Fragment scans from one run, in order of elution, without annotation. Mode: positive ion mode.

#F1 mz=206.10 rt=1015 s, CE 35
strong (>30%): 189.16
medium (5-30%): 188.28

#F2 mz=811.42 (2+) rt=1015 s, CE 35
strong (>30%): 680.19 736.72 737.41
medium (5-30%): 666.21 680.94 722.95 727.96 788.47 793.26 794.03 1066.51 1164.50 1165.52 1222.47

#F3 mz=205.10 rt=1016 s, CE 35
strong (>30%): 188.11

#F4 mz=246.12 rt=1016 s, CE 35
strong (>30%): 171.16 203.98 218.11 228.16
medium (5-30%): 169.98 180.02 188.13 200.11 202.13 208.36 216.94 223.08 236.84 237.76

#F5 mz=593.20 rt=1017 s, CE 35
strong (>30%): 188.19 205.12

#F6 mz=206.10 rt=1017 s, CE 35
strong (>30%): 189.16
medium (5-30%): 188.16

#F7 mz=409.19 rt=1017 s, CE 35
strong (>30%): 188.13 205.12
weak (<5%): 146.14

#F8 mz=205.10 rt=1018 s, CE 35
strong (>30%): 188.17

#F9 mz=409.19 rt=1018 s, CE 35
strong (>30%): 188.14 205.09
weak (<5%): 146.26

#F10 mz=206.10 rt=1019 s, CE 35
strong (>30%): 189.18
medium (5-30%): 188.32

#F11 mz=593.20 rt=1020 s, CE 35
strong (>30%): 188.17 205.12
weak (<5%): 381.31

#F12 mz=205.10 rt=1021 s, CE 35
strong (>30%): 188.14

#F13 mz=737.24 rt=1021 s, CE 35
strong (>30%): 361.36 543.14 575.15 679.90 719.18
medium (5-30%): 316.33 473.09 542.24 558.22 580.29 604.98 665.71 689.59 706.92

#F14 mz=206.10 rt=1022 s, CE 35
strong (>30%): 189.16
medium (5-30%): 188.16

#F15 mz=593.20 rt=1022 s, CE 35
strong (>30%): 188.21 205.18

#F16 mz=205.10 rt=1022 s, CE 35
strong (>30%): 188.12

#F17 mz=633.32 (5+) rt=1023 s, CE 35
strong (>30%): 597.38 717.87 746.45
medium (5-30%): 593.78 596.37 598.27 607.15 610.72 620.97 623.06 713.46 720.79 730.43 745.30

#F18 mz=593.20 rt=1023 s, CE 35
strong (>30%): 188.18 205.18
medium (5-30%): 552.89
weak (<5%): 381.14 526.53 575.19

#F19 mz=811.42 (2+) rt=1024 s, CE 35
strong (>30%): 680.52 736.95
medium (5-30%): 666.16 666.91 679.92 722.92 737.97 788.41 794.07 1165.50 1166.53 1222.57
weak (<5%): 1065.56 1164.52

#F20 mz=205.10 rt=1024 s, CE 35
strong (>30%): 188.14

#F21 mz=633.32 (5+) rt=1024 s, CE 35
strong (>30%): 597.32 717.94 746.57
medium (5-30%): 593.81 596.52 607.30 610.83 617.64 619.48 621.03 713.46 720.86 745.50 770.08

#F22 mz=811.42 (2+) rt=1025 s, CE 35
strong (>30%): 680.18 737.10
medium (5-30%): 666.16 680.91 722.90 728.04 736.44 788.24 788.95 793.60 1066.48 1164.69 1165.57 1222.53

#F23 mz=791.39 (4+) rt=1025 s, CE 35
strong (>30%): 614.53 718.49 746.52 754.01 758.40 763.32 775.98 778.51 956.89 973.49
medium (5-30%): 730.54 742.18 780.30 995.01

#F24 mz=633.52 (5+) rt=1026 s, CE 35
strong (>30%): 597.44 717.81 746.48
medium (5-30%): 593.99 596.36 603.54 607.21 610.67 620.92 713.51 730.65 742.00 745.30 749.11

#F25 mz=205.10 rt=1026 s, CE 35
strong (>30%): 188.12

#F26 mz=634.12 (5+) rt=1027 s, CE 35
strong (>30%): 597.52 610.92 621.07 718.20 746.54
medium (5-30%): 594.09 596.47 623.42 713.57 717.59 720.66 742.20 745.42 747.27

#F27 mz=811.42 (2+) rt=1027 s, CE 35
strong (>30%): 680.37 736.75 737.50
medium (5-30%): 666.41 722.81 727.93 788.50 793.72 995.42 1066.48 1164.40 1165.50 1166.52 1222.57

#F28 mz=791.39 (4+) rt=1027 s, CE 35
strong (>30%): 730.27 746.46 758.54 763.09 776.05 778.58 967.95 973.75
medium (5-30%): 726.16 742.16 745.27 754.10 956.53 960.64

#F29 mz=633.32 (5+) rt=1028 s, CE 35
strong (>30%): 597.50 717.85 746.43
medium (5-30%): 596.26 599.93 610.82 621.03 622.91 720.61 734.23 742.03 745.10 749.13 763.11

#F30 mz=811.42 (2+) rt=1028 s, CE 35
strong (>30%): 680.20 736.76
medium (5-30%): 666.22 680.88 722.77 727.93 737.45 788.32 788.98 793.56 1066.51 1164.51 1165.52 1222.56

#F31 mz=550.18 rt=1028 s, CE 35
strong (>30%): 177.13 195.04 320.15 320.96 338.37 339.04 353.12 417.04 514.14 514.82 532.07 532.78
medium (5-30%): 159.22 356.25

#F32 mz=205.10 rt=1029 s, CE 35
strong (>30%): 188.17

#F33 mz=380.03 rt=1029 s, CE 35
strong (>30%): 311.91

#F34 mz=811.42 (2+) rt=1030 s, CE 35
strong (>30%): 680.23 736.89
medium (5-30%): 666.25 680.93 722.79 737.88 788.51 793.66 1066.44 1164.50 1165.53 1166.55 1222.39
weak (<5%): 728.00

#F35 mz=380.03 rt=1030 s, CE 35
strong (>30%): 311.97
medium (5-30%): 311.35

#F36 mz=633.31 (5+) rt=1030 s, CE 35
strong (>30%): 597.36 717.99 746.56
medium (5-30%): 594.14 603.53 610.80 620.87 623.38 713.57 730.71 737.85 742.15 745.57 749.30

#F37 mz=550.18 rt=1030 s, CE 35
strong (>30%): 320.37 338.45 339.14 353.10 417.14 514.26 532.27
medium (5-30%): 177.17 195.03 457.47 462.32 468.50 531.11 540.51

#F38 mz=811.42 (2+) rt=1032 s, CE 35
strong (>30%): 680.20 736.77 737.48
medium (5-30%): 666.56 680.85 722.73 788.40 793.52 1065.52 1066.50 1164.55 1165.53 1166.60 1222.55

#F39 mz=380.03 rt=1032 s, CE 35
strong (>30%): 311.87

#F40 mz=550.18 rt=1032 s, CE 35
strong (>30%): 320.32 338.80 399.11 417.05 468.59 514.65 532.26
medium (5-30%): 159.11 371.30 429.16 485.18 526.11 529.20 531.21

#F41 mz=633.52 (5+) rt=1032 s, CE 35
strong (>30%): 597.37 717.86 746.55
medium (5-30%): 584.74 593.86 596.40 599.72 606.97 610.73 620.99 623.08 713.44 726.14 745.30

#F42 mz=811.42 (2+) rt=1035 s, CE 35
strong (>30%): 680.18 736.89
medium (5-30%): 666.50 680.94 722.81 788.24 788.97 793.60 1066.44 1164.61 1165.53 1222.51
weak (<5%): 728.57 1166.54

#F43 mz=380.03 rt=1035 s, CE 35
strong (>30%): 311.91

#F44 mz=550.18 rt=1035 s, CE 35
strong (>30%): 320.24 417.18 514.48 532.07
medium (5-30%): 338.98 371.30 378.69 388.30 468.75 474.69 513.66 531.19 532.68 541.20

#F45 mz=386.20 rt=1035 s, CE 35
strong (>30%): 294.96 368.42
medium (5-30%): 115.17 206.99 236.64 244.21 258.34 259.09 294.18 341.12 348.77 356.30 377.41
weak (<5%): 298.34

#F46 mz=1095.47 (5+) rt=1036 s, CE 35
strong (>30%): 1335.79 1340.07 1426.96
medium (5-30%): 598.14 980.63 1063.30 1293.80 1303.79 1322.40 1340.76 1420.90 1459.82 1460.58 1939.50

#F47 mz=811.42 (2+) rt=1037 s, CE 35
strong (>30%): 680.37 736.78
medium (5-30%): 666.26 666.96 722.89 728.03 737.41 788.37 789.19 793.59 1066.47 1164.58 1165.52 1222.55

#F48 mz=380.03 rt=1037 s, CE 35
strong (>30%): 311.88

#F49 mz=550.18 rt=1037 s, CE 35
strong (>30%): 469.43 516.68 532.09 534.39
medium (5-30%): 320.30 323.51 403.17 417.00 444.20 456.13 485.33 497.87 536.74 539.94

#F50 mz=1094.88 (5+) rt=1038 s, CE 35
strong (>30%): 1340.16 1427.10
medium (5-30%): 490.98 597.98 1072.60 1247.95 1290.32 1304.43 1331.64 1333.18 1335.95 1421.04 1426.41 1459.79

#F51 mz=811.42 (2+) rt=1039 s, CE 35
strong (>30%): 680.46 736.90
medium (5-30%): 666.21 679.81 722.75 728.04 788.43 793.52 1066.42 1164.56 1165.52 1222.48
weak (<5%): 738.03 1166.66

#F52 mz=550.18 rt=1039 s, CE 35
strong (>30%): 513.53 514.50 532.34
medium (5-30%): 195.18 388.36 399.17 416.95 420.44 431.03 452.02 483.58 531.16 538.82 541.60

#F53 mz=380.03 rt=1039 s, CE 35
strong (>30%): 311.97

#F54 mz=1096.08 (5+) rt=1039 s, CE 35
strong (>30%): 1340.67 1427.55
medium (5-30%): 491.02 598.11 1067.09 1293.75 1304.89 1322.74 1333.29 1336.05 1421.50 1426.67 1460.18 1461.05

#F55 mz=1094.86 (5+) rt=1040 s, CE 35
strong (>30%): 1340.22 1427.19 1459.91
medium (5-30%): 597.98 1067.09 1248.32 1268.32 1293.29 1304.22 1322.49 1333.39 1335.79 1421.14 1426.43

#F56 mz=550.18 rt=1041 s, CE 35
strong (>30%): 339.06 371.28 388.00 444.25 452.64 463.70 468.66 475.43 485.85 513.93 516.71 532.04 532.92 539.45

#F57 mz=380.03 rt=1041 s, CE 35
strong (>30%): 311.98
medium (5-30%): 311.10
weak (<5%): 310.01

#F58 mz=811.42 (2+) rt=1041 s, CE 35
strong (>30%): 680.52 736.74
medium (5-30%): 666.29 679.91 722.79 727.70 737.43 788.54 793.83 1066.46 1164.54 1165.52 1166.60 1222.55

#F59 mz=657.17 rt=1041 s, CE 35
strong (>30%): 333.09 494.90
medium (5-30%): 441.18
weak (<5%): 460.21

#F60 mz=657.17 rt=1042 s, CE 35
strong (>30%): 333.08 494.95
medium (5-30%): 441.12

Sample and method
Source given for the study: Spinacia oleracea
MS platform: LTQ-FT (Thermo Fisher Scientific)
Sample: organism: Spinacia oleracea; tissue: leaf; cultivar: Kurohaminstarland
Study: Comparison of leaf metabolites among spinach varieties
